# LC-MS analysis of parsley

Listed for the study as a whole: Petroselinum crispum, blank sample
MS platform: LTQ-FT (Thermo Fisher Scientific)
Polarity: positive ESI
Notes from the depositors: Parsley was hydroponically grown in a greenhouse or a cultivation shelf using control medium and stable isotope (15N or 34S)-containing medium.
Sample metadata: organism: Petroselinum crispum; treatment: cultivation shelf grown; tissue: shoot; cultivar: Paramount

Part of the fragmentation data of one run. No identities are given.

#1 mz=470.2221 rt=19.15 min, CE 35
424.2052 (100)
423.4789 (8)
378.1715 (17)
276.0330 (8)

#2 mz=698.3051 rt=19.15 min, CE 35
680.2951 (20)
637.9847 (63)
624.1424 (55)
618.4384 (98)
607.9780 (48)
563.9586 (17)
556.1114 (54)
551.9443 (63)
535.9272 (45)
497.7542 (67)
477.3417 (89)
425.3452 (42)
407.7327 (34)
373.0474 (41)
342.3562 (27)
314.0296 (100)

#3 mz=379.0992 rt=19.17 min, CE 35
361.0348 (96)
359.8008 (45)
357.0280 (18)
350.9679 (61)
347.2498 (13)
343.0627 (16)
341.2880 (17)
335.2382 (30)
333.0635 (100)
332.2690 (27)
322.8751 (87)
318.9535 (26)
316.3548 (29)
313.1772 (26)
311.0469 (49)
297.9466 (28)
291.0827 (18)
289.2092 (63)
288.0239 (62)
284.2949 (17)
275.0468 (16)
267.0566 (16)
259.1199 (14)
247.1896 (43)
235.1123 (29)
230.0466 (38)
184.9893 (22)
180.9115 (32)

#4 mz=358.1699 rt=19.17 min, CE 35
340.6526 (60)
339.7122 (10)
295.1017 (100)
258.8874 (32)
257.9678 (6)
208.8811 (14)
178.8977 (6)
114.9898 (6)

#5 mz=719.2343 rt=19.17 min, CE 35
710.3799 (89)
585.1462 (20)
584.2873 (51)
496.9181 (51)
468.3038 (100)
465.0054 (11)
459.3661 (21)
246.9472 (43)

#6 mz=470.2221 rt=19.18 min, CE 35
424.1615 (100)
378.0650 (14)
360.1565 (4)
335.9066 (6)
322.1703 (4)
276.0279 (8)

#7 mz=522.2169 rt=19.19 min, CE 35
314.1348 (5)
181.9840 (100)
165.0600 (16)

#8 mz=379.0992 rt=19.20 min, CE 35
361.2040 (100)
360.2088 (29)
348.3983 (28)
335.1629 (12)
333.1662 (48)
332.3636 (30)
324.7919 (37)
322.9153 (22)
321.0991 (27)
319.0225 (24)
316.3720 (11)
312.1390 (13)
300.8712 (55)
291.2642 (9)
289.0363 (20)
288.3114 (13)
280.9386 (11)
278.3042 (12)
277.1009 (43)
274.2667 (11)
266.1276 (33)
263.1458 (13)
255.1167 (19)
247.2494 (18)
231.0400 (24)
222.9851 (15)
222.2007 (11)
180.9156 (52)

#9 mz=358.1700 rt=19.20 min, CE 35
340.6551 (62)
294.9337 (100)
294.2802 (22)
258.8063 (36)
257.8356 (7)
208.9094 (14)
114.9972 (8)

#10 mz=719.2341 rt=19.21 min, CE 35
621.7394 (15)
587.1550 (48)
585.0411 (95)
549.3144 (28)
548.3034 (100)
477.3618 (42)
395.1485 (67)
353.3867 (65)

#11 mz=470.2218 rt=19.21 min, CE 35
424.1479 (100)
378.1671 (17)
360.0302 (4)
322.0340 (6)
275.9056 (7)

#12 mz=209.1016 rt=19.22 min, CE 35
200.0871 (10)
193.0747 (7)
191.0080 (56)
181.0553 (17)
178.9662 (5)
167.9282 (15)
166.9424 (7)
164.9947 (9)
162.9129 (100)
153.0145 (5)
145.0051 (9)
139.1246 (4)

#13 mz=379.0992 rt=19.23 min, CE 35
361.2851 (45)
360.4389 (100)
343.2264 (57)
335.2582 (37)
334.0782 (33)
333.1605 (70)
332.4000 (38)
323.2198 (38)
319.3721 (18)
316.1794 (17)
314.8994 (19)
308.1820 (44)
306.3428 (48)
304.9471 (24)
297.8539 (16)
277.1354 (23)
272.9839 (16)
271.8646 (38)
255.1541 (24)
247.2524 (98)
234.1259 (18)
231.1575 (46)
230.2625 (31)
222.2080 (19)
219.2268 (43)
217.1100 (35)
181.8756 (16)
181.0278 (53)

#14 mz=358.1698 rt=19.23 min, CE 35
295.0753 (100)
294.3102 (24)
258.8932 (31)
258.2746 (15)
208.8855 (12)
178.8721 (4)
114.9464 (6)

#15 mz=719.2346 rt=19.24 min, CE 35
701.0640 (32)
657.4077 (5)
640.9868 (13)
604.8651 (19)
585.1243 (100)
583.3565 (16)
569.1637 (6)
511.2216 (14)
438.3728 (15)
391.4161 (17)
364.1624 (28)
323.0114 (21)

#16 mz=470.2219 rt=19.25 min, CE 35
424.1135 (100)
378.0822 (17)
360.0046 (4)
276.0709 (7)

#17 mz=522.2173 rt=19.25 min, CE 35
182.0144 (100)
164.9683 (12)

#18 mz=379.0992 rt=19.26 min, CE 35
369.1068 (5)
361.1226 (76)
360.2382 (28)
351.2359 (30)
348.9951 (6)
337.7668 (23)
335.2667 (19)
333.1597 (67)
330.8384 (17)
323.0626 (39)
318.8085 (46)
317.2421 (24)
314.1092 (11)
312.6833 (15)
306.7447 (20)
290.8791 (24)
289.1631 (100)
277.1752 (24)
275.9991 (11)
274.1399 (34)
262.9145 (22)
246.9250 (29)
245.1399 (9)
243.1744 (28)
241.2906 (21)
221.0153 (9)
181.0606 (54)
133.0310 (15)

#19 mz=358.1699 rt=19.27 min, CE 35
340.7454 (51)
339.9579 (5)
339.2906 (5)
294.8348 (100)
258.8760 (26)
258.1667 (9)
209.0646 (7)
115.0264 (5)

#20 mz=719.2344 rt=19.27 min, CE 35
585.0900 (100)
510.8988 (89)
495.3741 (32)
421.0464 (78)
405.0587 (66)
394.6798 (63)
390.8531 (62)
245.0964 (56)

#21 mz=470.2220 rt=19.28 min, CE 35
424.0587 (100)
378.1463 (13)
276.0399 (10)

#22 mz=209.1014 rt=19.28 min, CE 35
200.1234 (13)
193.0815 (7)
191.0052 (60)
181.0112 (13)
176.8974 (4)
168.0404 (11)
165.0429 (7)
162.9342 (100)
153.0860 (5)
144.9841 (10)

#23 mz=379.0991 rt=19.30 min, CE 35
363.0312 (16)
361.2196 (100)
359.9450 (14)
349.3014 (17)
342.9672 (33)
335.1687 (35)
334.2876 (39)
333.0641 (26)
331.3323 (20)
318.9439 (14)
315.0327 (24)
313.2592 (18)
304.7144 (30)
303.7311 (12)
302.8168 (17)
289.3604 (26)
288.7353 (58)
288.1212 (44)
281.2865 (14)
276.8989 (22)
275.8836 (16)
269.0441 (17)
263.0101 (13)
246.9506 (14)
233.1368 (19)
230.7732 (25)
215.1717 (14)
208.0625 (20)

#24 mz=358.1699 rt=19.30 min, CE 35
340.7675 (50)
340.0137 (7)
294.8291 (100)
258.8752 (27)
258.0603 (7)
208.8309 (13)
114.9801 (7)

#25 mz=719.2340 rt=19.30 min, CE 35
701.4460 (42)
700.8351 (65)
696.3093 (69)
675.4014 (58)
586.8183 (29)
585.1450 (100)
568.2940 (32)
545.1307 (8)
541.0250 (56)
496.6555 (69)
426.3714 (49)

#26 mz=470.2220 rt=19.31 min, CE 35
424.0541 (100)
378.0442 (16)
360.1110 (4)
276.0401 (7)

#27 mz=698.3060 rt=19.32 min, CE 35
680.0456 (30)
667.5468 (100)
659.4351 (37)
651.9948 (32)
565.6670 (41)
397.8720 (37)

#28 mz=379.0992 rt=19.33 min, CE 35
361.2146 (86)
359.9723 (19)
349.9569 (14)
349.0128 (22)
342.0750 (31)
335.3347 (16)
334.1246 (25)
333.0906 (59)
331.3347 (25)
321.2134 (28)
319.1442 (66)
312.8068 (12)
296.2629 (19)
289.3271 (97)
283.2462 (17)
274.2914 (58)
258.9986 (13)
254.8800 (61)
247.1981 (40)
242.9130 (17)
230.8952 (12)
222.8194 (21)
216.2372 (24)
208.0626 (51)
203.0589 (15)
181.0558 (100)
180.1767 (13)
137.0605 (37)

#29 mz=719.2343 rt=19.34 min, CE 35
701.0095 (16)
585.2608 (92)
563.0392 (36)
497.2438 (12)
395.0998 (49)
377.0032 (100)
355.0556 (25)
258.9857 (45)
218.1799 (36)

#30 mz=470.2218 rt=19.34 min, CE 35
424.1463 (100)
378.1025 (17)
276.1172 (6)
